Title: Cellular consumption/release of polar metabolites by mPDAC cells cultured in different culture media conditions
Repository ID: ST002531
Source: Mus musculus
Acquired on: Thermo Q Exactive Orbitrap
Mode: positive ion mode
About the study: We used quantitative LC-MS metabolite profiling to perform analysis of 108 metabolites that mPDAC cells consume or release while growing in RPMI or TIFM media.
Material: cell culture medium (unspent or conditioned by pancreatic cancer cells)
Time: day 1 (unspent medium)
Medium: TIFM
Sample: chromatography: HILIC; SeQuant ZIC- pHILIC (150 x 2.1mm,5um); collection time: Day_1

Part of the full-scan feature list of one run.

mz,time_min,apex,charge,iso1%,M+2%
188.446,6.91,1.7e5,-,-,-
234.015,6.91,1.6e5,-,-,-
212.106,6.91,1.6e5,-,-,-
336.327,6.91,1.4e5,-,-,-
75.486,6.91,9.8e4,-,-,-
468.391,6.91,9.2e4,-,-,-
159.092,6.93,6.2e5,-,-,-
206.115,6.93,2.8e5,-,-,-
313.177,6.93,2.2e5,-,-,-
197.019,6.93,1.9e5,-,-,-
647.460,6.93,1.5e5,-,-,-
394.353,6.93,1.0e5,-,-,-
306.182,6.93,9.9e4,-,-,-
132.081,6.95,3.5e5,-,-,-
246.125,6.95,2.8e5,-,-,-
199.108,6.95,2.2e5,-,-,-
206.095,6.95,2.1e5,-,-,-
335.018,6.95,1.6e5,-,-,-
150.034,6.95,1.5e5,-,-,-
161.066,6.95,1.2e5,-,-,-
259.191,6.95,1.0e5,-,-,-
87.027,6.95,8.0e4,-,-,-
102.092,6.95,7.8e4,-,-,-
144.077,6.95,7.4e4,-,-,-
146.060,6.97,7.1e5,1,14,-
170.061,6.97,3.0e5,-,-,-
118.123,6.97,2.3e5,-,-,-
249.062,6.97,2.3e5,-,-,-
239.107,6.97,1.9e5,-,-,-
143.073,6.97,1.8e5,-,-,-
242.159,6.97,1.0e5,-,-,-
176.129,6.97,7.0e4,-,-,-
155.740,6.97,5.9e4,-,-,-
216.135,6.99,3.3e5,-,-,-
424.005,6.99,2.6e5,-,-,-
227.080,6.99,1.6e5,-,-,-
138.055,6.99,1.2e5,-,-,-
367.237,6.99,1.1e5,-,-,-
186.088,6.99,9.5e4,-,-,-
200.055,6.99,9.1e4,-,-,-
668.145,6.99,8.8e4,-,-,-
87.603,6.99,7.5e4,-,-,-
159.092,7.01,6.5e5,-,-,-
90.092,7.01,4.9e5,-,-,-
130.065,7.01,1.9e5,-,-,-
205.088,7.01,1.5e5,-,-,-
159.445,7.01,1.0e5,-,-,-
246.171,7.01,8.2e4,-,-,-
151.097,7.03,9.2e4,-,-,-
128.071,7.03,8.3e4,-,-,-
113.108,7.03,7.9e4,-,-,-
280.178,7.03,7.5e4,-,-,-
145.986,7.03,6.8e4,-,-,-
146.981,7.05,5.4e5,-,-,-
118.123,7.05,3.3e5,-,-,-
144.086,7.05,5.8e4,-,-,-
246.208,7.07,5.0e4,-,-,-
138.050,7.09,2.8e5,-,-,-
155.155,7.09,2.1e5,-,-,-
300.203,7.09,6.9e4,-,-,-
180.102,7.09,6.6e4,-,-,-
172.153,7.09,5.8e4,-,-,-
132.066,7.09,5.5e4,-,-,-
193.119,7.11,5.1e4,-,-,-
753.792,7.13,5.6e4,-,-,-
256.176,7.13,5.6e4,-,-,-
385.327,7.13,4.9e4,-,-,-
347.863,7.13,4.8e4,-,-,-
83.171,7.13,4.7e4,-,-,-
144.158,7.13,4.5e4,-,-,-
147.077,7.15,1.6e5,-,-,-
638.036,7.15,9.9e4,-,-,-
130.062,7.15,9.3e4,-,-,-
294.446,7.15,5.6e4,-,-,-
91.114,7.15,5.0e4,-,-,-
137.071,7.15,4.5e4,-,-,-
205.085,7.17,4.8e5,-,-,-
229.200,7.17,1.0e5,-,-,-
142.087,7.17,9.9e4,-,-,-
424.040,7.17,9.0e4,-,-,-
212.114,7.17,7.8e4,-,-,-
222.098,7.17,7.0e4,-,-,-
392.289,7.17,6.9e4,-,-,-
74.060,7.17,6.5e4,-,-,-
408.369,7.17,5.5e4,-,-,-
246.134,7.17,5.4e4,-,-,-
419.317,7.17,4.7e4,-,-,-
164.137,7.17,4.1e4,-,-,-
102.128,7.19,1.8e5,-,-,-
244.083,7.19,1.6e5,-,-,-
440.386,7.19,1.2e5,-,-,-
134.064,7.19,9.1e4,-,-,-
424.364,7.19,6.1e4,-,-,-
285.120,7.19,5.9e4,-,-,-
159.562,7.19,5.0e4,-,-,-
278.212,7.19,4.4e4,-,-,-
348.067,7.21,3.4e5,-,-,-
581.429,7.21,1.1e5,-,-,-
225.124,7.21,9.4e4,-,-,-
159.566,7.21,6.0e4,-,-,-
208.134,7.21,5.6e4,-,-,-
149.060,7.21,5.5e4,-,-,-
113.048,7.21,4.9e4,-,-,-
179.031,7.21,4.7e4,-,-,-
512.175,7.21,4.6e4,-,-,-
238.156,7.21,4.2e4,-,-,-
125.108,7.21,3.9e4,-,-,-
176.094,7.23,5.6e5,-,-,-
245.091,7.23,3.0e5,-,-,-
222.113,7.23,1.4e5,-,-,-
166.054,7.23,1.3e5,-,-,-
347.071,7.23,1.1e5,-,-,-
455.182,7.23,1.1e5,-,-,-
194.103,7.23,1.1e5,-,-,-
204.087,7.23,7.1e4,-,-,-
172.111,7.23,6.5e4,-,-,-
198.076,7.23,6.4e4,-,-,-
276.145,7.23,5.9e4,-,-,-
90.055,7.23,5.1e4,-,-,-
232.191,7.23,4.9e4,-,-,-
152.033,7.23,4.1e4,-,-,-
166.108,7.25,4.6e5,-,-,-
168.077,7.25,3.1e5,-,-,-
426.045,7.25,1.1e5,-,-,-
152.094,7.25,8.5e4,-,-,-
214.181,7.25,6.3e4,-,-,-
183.113,7.25,6.2e4,-,-,-
772.079,7.25,5.7e4,-,-,-
202.108,7.25,5.3e4,-,-,-
180.045,7.25,4.5e4,-,-,-
224.266,7.25,4.2e4,-,-,-
605.249,7.25,4.2e4,-,-,-
253.124,7.25,4.1e4,-,-,-
205.121,7.25,3.9e4,-,-,-
219.077,7.27,7.8e4,-,-,-
334.191,7.27,7.7e4,-,-,-
153.078,7.27,7.7e4,-,-,-
335.016,7.27,7.5e4,-,-,-
282.050,7.27,6.6e4,-,-,-
230.125,7.27,6.5e4,-,-,-
157.049,7.27,6.4e4,-,-,-
245.196,7.27,5.7e4,-,-,-
380.338,7.27,4.8e4,-,-,-
307.102,7.27,4.7e4,-,-,-
85.029,7.27,4.3e4,-,-,-
128.082,7.27,4.2e4,-,-,-
106.981,7.27,3.9e4,-,-,-
264.167,7.29,2.0e5,-,-,-
183.161,7.29,1.4e5,-,-,-
244.110,7.29,1.1e5,-,-,-
244.058,7.29,8.5e4,-,-,-
165.090,7.29,7.9e4,-,-,-
288.058,7.29,5.9e4,-,-,-
280.140,7.29,5.7e4,-,-,-
171.105,7.29,5.6e4,-,-,-
578.868,7.29,4.7e4,-,-,-
104.427,7.29,3.8e4,-,-,-
208.040,7.29,3.7e4,-,-,-
129.076,7.31,4.4e5,-,-,-
296.157,7.31,4.3e5,-,-,-
280.166,7.31,2.4e5,-,-,-
229.123,7.31,2.3e5,-,-,-
269.071,7.31,1.3e5,-,-,-
158.082,7.31,1.1e5,-,-,-
638.014,7.31,8.7e4,-,-,-
141.066,7.31,6.8e4,-,-,-
444.896,7.31,6.4e4,-,-,-
248.114,7.31,4.9e4,-,-,-
131.017,7.31,4.2e4,-,-,-
250.889,7.31,4.2e4,-,-,-
243.075,7.31,4.1e4,-,-,-
116.073,7.33,2.0e5,-,-,-
191.093,7.33,1.1e5,-,-,-
193.111,7.33,6.0e4,-,-,-
250.989,7.33,5.6e4,-,-,-
193.095,7.33,4.4e4,-,-,-
164.094,7.35,4.3e5,-,-,-
146.083,7.35,1.6e5,-,-,-
167.101,7.35,1.2e5,-,-,-
317.208,7.35,8.3e4,-,-,-
151.036,7.35,8.1e4,-,-,-
166.094,7.35,7.9e4,-,-,-
289.161,7.35,7.7e4,-,-,-
186.161,7.35,6.0e4,-,-,-
186.149,7.35,4.6e4,-,-,-
154.087,7.35,4.5e4,-,-,-
171.077,7.37,4.6e5,-,-,-
267.167,7.37,8.4e4,-,-,-
204.134,7.37,7.4e4,-,-,-
227.044,7.37,6.3e4,-,-,-
252.145,7.37,5.2e4,-,-,-
388.343,7.37,4.8e4,-,-,-
209.154,7.37,4.7e4,-,-,-
229.155,7.37,4.7e4,-,-,-
147.082,7.37,4.5e4,-,-,-
753.791,7.37,4.3e4,-,-,-
586.863,7.37,4.2e4,-,-,-
133.064,7.37,4.2e4,-,-,-
196.111,7.39,6.7e5,-,-,-
218.093,7.39,3.7e5,-,-,-
